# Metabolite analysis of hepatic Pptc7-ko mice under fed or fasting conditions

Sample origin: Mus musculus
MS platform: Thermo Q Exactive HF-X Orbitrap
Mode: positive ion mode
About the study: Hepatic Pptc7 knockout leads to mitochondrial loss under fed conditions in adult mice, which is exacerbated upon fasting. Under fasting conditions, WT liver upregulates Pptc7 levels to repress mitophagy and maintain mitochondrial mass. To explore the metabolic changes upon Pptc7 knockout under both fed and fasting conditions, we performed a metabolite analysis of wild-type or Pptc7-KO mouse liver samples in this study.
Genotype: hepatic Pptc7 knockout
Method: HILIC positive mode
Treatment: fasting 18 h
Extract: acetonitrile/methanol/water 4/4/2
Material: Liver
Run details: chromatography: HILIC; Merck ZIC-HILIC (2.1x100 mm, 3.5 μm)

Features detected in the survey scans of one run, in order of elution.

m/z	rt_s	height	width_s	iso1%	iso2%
138.1277	181	1.4e6	57	-	-
86.0969	181	1.2e6	3	-	-
79.9903	181	1.2e6	3	-	-
821.4740	182	1.1e6	24	-	-
650.3217	182	4.6e5	17	36	-
830.5655	182	4.4e5	83	-	-
173.0669	182	4.2e5	18	-	-
874.5637	183	3.4e5	14	73	-
123.9409	183	1.4e6	5	-	-
316.1808	183	3.5e5	9	-	-
112.0508	186	8.4e5	28	-	-
290.2961	186	6.7e5	10	-	-
258.1085	186	4.2e5	20	-	-
154.0532	186	3.3e5	14	-	-
201.0575	186	2.6e5	23	-	-
104.9927	187	2.8e6	4	-	-
234.2063	187	2.4e5	17	-	-
123.0554	188	1.6e6	3	-	-
123.9409	188	1.4e6	9	-	-
79.9903	189	1.4e6	6	-	-
104.1074	189	1.3e6	18	-	-
74.0971	189	8.3e5	45	-	-
274.5679	189	4.8e5	9	-	-
273.9764	189	4.5e5	8	-	-
799.4898	189	1.5e6	23	53	17
86.0970	189	1.2e6	9	7	-
273.0840	189	1.2e6	15	15	-
346.3314	189	9.2e5	14	23	-
295.0661	189	9.1e5	19	-	-
181.0095	189	5.6e5	24	-	-
652.3374	189	3.6e5	16	44	-
256.2632	189	3.0e5	21	-	-
200.0542	190	3.0e6	24	-	-
272.2582	190	1.0e6	17	-	-
936.7197	190	4.9e5	10	61	-
244.0053	190	2.9e5	11	-	-
123.0554	191	1.5e6	4	-	-
176.9997	191	3.2e5	24	-	-
178.0722	192	2.4e6	24	-	-
138.0428	192	2.3e6	24	-	-
79.9903	192	1.4e6	6	-	-
217.0818	192	7.8e5	22	-	-
822.4770	192	6.5e5	16	-	-
160.0250	192	4.5e5	24	-	-
250.1045	194	1.2e6	10	10	-
192.1594	194	1.1e6	22	13	-
332.3156	194	5.8e5	12	-	-
213.2324	195	5.5e5	8	-	-
86.0970	197	1.2e6	11	-	-
260.2582	198	5.1e5	10	-	-
113.0348	198	2.7e5	16	-	-
828.5510	199	1.1e6	112	60	-
190.0534	199	3.1e5	36	-	-
104.9927	199	3.0e6	16	-	-
113.9868	199	2.8e5	5	-	-
213.0593	201	4.6e5	21	-	-
913.5289	201	2.9e5	11	-	-
79.9903	202	1.4e6	8	-	-
130.0863	203	7.3e5	23	-	-
333.3341	203	4.5e5	17	-	-
81.0453	204	1.1e6	3	-	-
98.0717	204	6.9e5	3	-	-
114.0914	204	4.8e5	5	-	-
202.2164	206	5.8e5	48	-	-
244.2269	206	3.8e5	13	-	-
282.1908	206	3.0e5	7	-	-
79.9903	207	1.6e6	8	-	-
116.0707	209	4.2e5	30	-	-
152.0220	210	6.3e5	23	-	-
114.0914	210	5.2e5	4	-	-
489.3181	210	4.0e5	28	36	-
115.0635	210	9.3e5	23	-	-
377.1453	211	1.1e6	25	24	-
177.0745	211	3.8e5	22	-	-
290.2687	212	3.1e6	14	20	-
227.1249	212	2.4e6	19	9	-
528.2704	212	2.2e6	27	31	8
399.1272	212	4.3e5	29	-	-
155.0927	213	3.2e5	27	-	-
205.0971	213	3.1e5	19	-	-
360.2395	213	2.4e5	27	-	-
232.2271	214	2.9e5	12	-	-
166.0723	215	2.5e6	26	-	-
104.9927	218	3.0e6	3	-	-
79.9903	218	1.6e6	18	-	-
123.9409	218	1.5e6	18	-	-
708.5118	218	5.1e5	32	-	-
142.0863	219	1.0e6	28	-	-
71.0610	219	6.6e5	134	-	-
799.5102	219	3.4e5	29	33	-
359.2360	220	8.8e5	35	-	-
152.0706	220	3.8e5	25	-	-
694.4956	220	3.8e5	21	49	-
131.1625	222	5.7e5	43	-	-
300.2896	223	2.7e5	34	-	-
188.0738	223	2.9e5	50	-	-
86.0970	224	1.2e6	24	-	-
104.9927	225	2.9e6	9	-	-
275.0750	225	3.1e5	12	-	-
258.2791	225	2.2e6	17	21	-
